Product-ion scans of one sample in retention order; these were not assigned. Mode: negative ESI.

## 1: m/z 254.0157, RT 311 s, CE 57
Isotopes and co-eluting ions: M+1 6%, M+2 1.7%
<pre>
61.9883 = 10000
</pre>

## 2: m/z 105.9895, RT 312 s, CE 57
<pre>
59.9964 = 10000
105.9896 = 1250
</pre>

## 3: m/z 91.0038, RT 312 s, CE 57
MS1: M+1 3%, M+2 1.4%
<pre>
50.6444 = 10000
88.5839 = 9556
</pre>

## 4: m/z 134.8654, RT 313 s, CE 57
<pre>
134.0474 = 82
134.8328 = 123
134.8654 = 10000
134.8915 = 172
</pre>

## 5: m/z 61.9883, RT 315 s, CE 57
<pre>
61.9883 = 10000
</pre>

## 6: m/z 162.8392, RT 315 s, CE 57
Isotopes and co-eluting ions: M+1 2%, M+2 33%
<pre>
61.9882 = 709
64.8953 = 93
66.9030 = 97
71.9352 = 103
80.0448 = 83
142.0216 = 108
162.8392 = 10000
</pre>

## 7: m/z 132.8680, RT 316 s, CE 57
<pre>
132.8352 = 118
132.8439 = 76
132.8679 = 10000
132.8959 = 119
133.0663 = 84
</pre>

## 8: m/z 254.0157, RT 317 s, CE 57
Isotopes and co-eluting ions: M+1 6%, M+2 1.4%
<pre>
61.9883 = 10000
</pre>

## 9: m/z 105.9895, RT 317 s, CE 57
<pre>
59.9964 = 10000
82.2671 = 323
105.9894 = 1329
</pre>

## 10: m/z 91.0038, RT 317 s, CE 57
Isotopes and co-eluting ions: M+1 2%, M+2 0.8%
<pre>
79.0340 = 10000
</pre>

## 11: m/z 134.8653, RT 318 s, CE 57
<pre>
64.9811 = 67
101.8553 = 66
107.0366 = 83
134.8655 = 10000
</pre>

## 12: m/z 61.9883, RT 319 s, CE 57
<pre>
61.9883 = 10000
</pre>

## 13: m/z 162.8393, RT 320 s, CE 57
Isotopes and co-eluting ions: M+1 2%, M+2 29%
<pre>
60.9279 = 113
61.9883 = 686
66.0098 = 99
162.8392 = 10000
</pre>

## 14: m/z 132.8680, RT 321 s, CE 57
<pre>
62.0637 = 59
100.8508 = 58
132.8680 = 10000
</pre>

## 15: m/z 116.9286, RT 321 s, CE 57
<pre>
73.0296 = 10000
99.0087 = 881
99.9259 = 6016
116.9286 = 8589
</pre>

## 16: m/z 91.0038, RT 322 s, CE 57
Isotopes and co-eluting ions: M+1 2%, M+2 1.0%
<pre>
55.9864 = 7153
56.0806 = 8540
64.0813 = 10000
72.8960 = 8091
79.8799 = 7070
83.8698 = 8843
</pre>

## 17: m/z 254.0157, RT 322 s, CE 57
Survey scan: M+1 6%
<pre>
61.9883 = 10000
</pre>

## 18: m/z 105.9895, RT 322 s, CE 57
<pre>
59.9964 = 10000
105.9893 = 1385
</pre>

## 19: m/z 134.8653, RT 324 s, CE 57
<pre>
104.9086 = 75
134.8654 = 10000
</pre>

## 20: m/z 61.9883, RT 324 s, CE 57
<pre>
61.9883 = 10000
</pre>

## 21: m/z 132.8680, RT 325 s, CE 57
<pre>
132.8432 = 187
132.8679 = 10000
132.8990 = 157
133.0665 = 135
</pre>

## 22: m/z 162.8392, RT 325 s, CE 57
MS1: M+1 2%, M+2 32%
<pre>
56.9728 = 82
61.9883 = 659
83.9601 = 85
162.8392 = 10000
</pre>

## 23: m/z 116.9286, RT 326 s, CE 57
<pre>
73.0295 = 10000
99.0089 = 929
99.9259 = 5464
116.9286 = 7988
</pre>

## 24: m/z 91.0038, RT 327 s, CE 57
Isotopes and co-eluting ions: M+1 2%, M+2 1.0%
<pre>
59.7025 = 9258
74.8154 = 10000
80.0432 = 9370
</pre>

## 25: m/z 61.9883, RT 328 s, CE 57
<pre>
61.9883 = 10000
</pre>

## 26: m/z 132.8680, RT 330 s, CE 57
<pre>
89.9744 = 64
94.1259 = 77
132.8679 = 10000
</pre>

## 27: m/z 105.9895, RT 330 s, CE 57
<pre>
59.9964 = 10000
67.6283 = 379
71.6131 = 375
105.9892 = 949
</pre>

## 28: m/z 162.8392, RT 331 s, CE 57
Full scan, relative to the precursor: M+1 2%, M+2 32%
<pre>
59.9459 = 65
61.9882 = 583
100.9027 = 71
162.8392 = 10000
</pre>

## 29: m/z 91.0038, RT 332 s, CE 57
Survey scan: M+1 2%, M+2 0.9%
<pre>
65.7378 = 10000
</pre>

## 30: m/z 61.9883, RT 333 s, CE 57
<pre>
61.9883 = 10000
</pre>

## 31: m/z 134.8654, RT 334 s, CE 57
<pre>
89.9003 = 64
134.8655 = 10000
</pre>

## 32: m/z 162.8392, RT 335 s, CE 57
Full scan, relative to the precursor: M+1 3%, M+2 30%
<pre>
61.9883 = 532
162.8392 = 10000
</pre>

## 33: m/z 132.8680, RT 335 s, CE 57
<pre>
56.0101 = 80
60.0294 = 64
74.8998 = 58
132.8679 = 10000
</pre>

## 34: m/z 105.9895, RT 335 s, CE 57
<pre>
59.9964 = 10000
105.9893 = 976
</pre>

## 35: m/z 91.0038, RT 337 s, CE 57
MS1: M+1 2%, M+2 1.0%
<pre>
56.8920 = 8124
68.7540 = 8643
85.6074 = 8578
86.5401 = 10000
</pre>

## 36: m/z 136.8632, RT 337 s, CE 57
<pre>
92.9200 = 466
93.0346 = 234
93.0456 = 341
99.0510 = 183
136.8628 = 10000
</pre>

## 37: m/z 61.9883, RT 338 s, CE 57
<pre>
61.9883 = 10000
</pre>

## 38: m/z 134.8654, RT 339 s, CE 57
<pre>
63.0904 = 56
107.0363 = 87
134.8654 = 10000
</pre>

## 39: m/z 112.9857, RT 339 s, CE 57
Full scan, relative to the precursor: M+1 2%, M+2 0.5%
<pre>
68.9958 = 10000
112.9855 = 325
</pre>

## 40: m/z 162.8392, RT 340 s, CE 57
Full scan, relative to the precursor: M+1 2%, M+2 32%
<pre>
61.9884 = 591
66.0097 = 71
88.9186 = 79
162.8392 = 10000
</pre>

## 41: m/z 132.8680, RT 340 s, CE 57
<pre>
56.0092 = 62
132.8680 = 10000
</pre>

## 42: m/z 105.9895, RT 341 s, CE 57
<pre>
59.9965 = 10000
105.9898 = 1256
</pre>

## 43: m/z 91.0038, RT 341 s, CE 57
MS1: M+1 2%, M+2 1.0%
<pre>
61.5613 = 8633
83.9884 = 10000
87.5695 = 8491
</pre>

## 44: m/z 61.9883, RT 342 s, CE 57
<pre>
61.9883 = 10000
</pre>

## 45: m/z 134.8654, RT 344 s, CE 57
<pre>
83.9867 = 73
134.8655 = 10000
</pre>

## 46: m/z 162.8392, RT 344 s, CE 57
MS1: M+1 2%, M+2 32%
<pre>
61.9883 = 375
71.9943 = 54
79.0039 = 56
89.9272 = 68
162.8392 = 10000
</pre>

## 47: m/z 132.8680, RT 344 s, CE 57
<pre>
83.9165 = 54
132.8679 = 10000
</pre>

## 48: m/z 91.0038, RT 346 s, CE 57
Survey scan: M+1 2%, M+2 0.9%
<pre>
53.3372 = 9530
60.1747 = 9555
69.8907 = 9122
70.1135 = 9931
87.6221 = 10000
</pre>

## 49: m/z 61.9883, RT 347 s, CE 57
<pre>
61.9883 = 10000
</pre>

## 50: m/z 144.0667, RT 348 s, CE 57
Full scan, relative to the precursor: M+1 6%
<pre>
127.1093 = 3371
144.0664 = 10000
</pre>

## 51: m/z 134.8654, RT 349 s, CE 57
<pre>
91.1142 = 54
134.8655 = 10000
</pre>

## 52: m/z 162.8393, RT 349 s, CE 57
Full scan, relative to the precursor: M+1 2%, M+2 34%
<pre>
61.9883 = 380
162.8393 = 10000
</pre>

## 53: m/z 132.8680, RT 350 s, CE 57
<pre>
132.8384 = 109
132.8679 = 10000
132.8921 = 183
133.0674 = 65
</pre>

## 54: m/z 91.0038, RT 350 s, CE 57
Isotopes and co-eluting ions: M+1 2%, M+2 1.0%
<pre>
53.0845 = 8887
78.7124 = 10000
</pre>

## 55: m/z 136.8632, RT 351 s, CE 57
<pre>
92.9200 = 685
93.0347 = 294
93.0459 = 297
136.8628 = 10000
</pre>

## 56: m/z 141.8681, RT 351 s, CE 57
<pre>
59.4580 = 930
69.5437 = 986
78.5827 = 840
79.0098 = 828
95.5225 = 944
111.5734 = 876
141.8681 = 10000
</pre>

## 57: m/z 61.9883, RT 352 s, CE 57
<pre>
61.9883 = 10000
</pre>

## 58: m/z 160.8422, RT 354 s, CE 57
<pre>
87.0087 = 106
160.8422 = 10000
</pre>

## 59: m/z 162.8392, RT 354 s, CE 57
<pre>
61.9883 = 267
162.8392 = 10000
</pre>

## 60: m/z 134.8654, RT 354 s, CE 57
<pre>
134.8406 = 113
134.8654 = 10000
134.8975 = 102
</pre>

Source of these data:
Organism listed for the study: Eggerthella lenta
MS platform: Thermo Q Exactive HF hybrid Orbitrap
Run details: material: Bacterial culture supernatant; chromatography: HILIC; ACQUITY UPLC BEH Amide (150 x 2.1mm,1.7um)
Study: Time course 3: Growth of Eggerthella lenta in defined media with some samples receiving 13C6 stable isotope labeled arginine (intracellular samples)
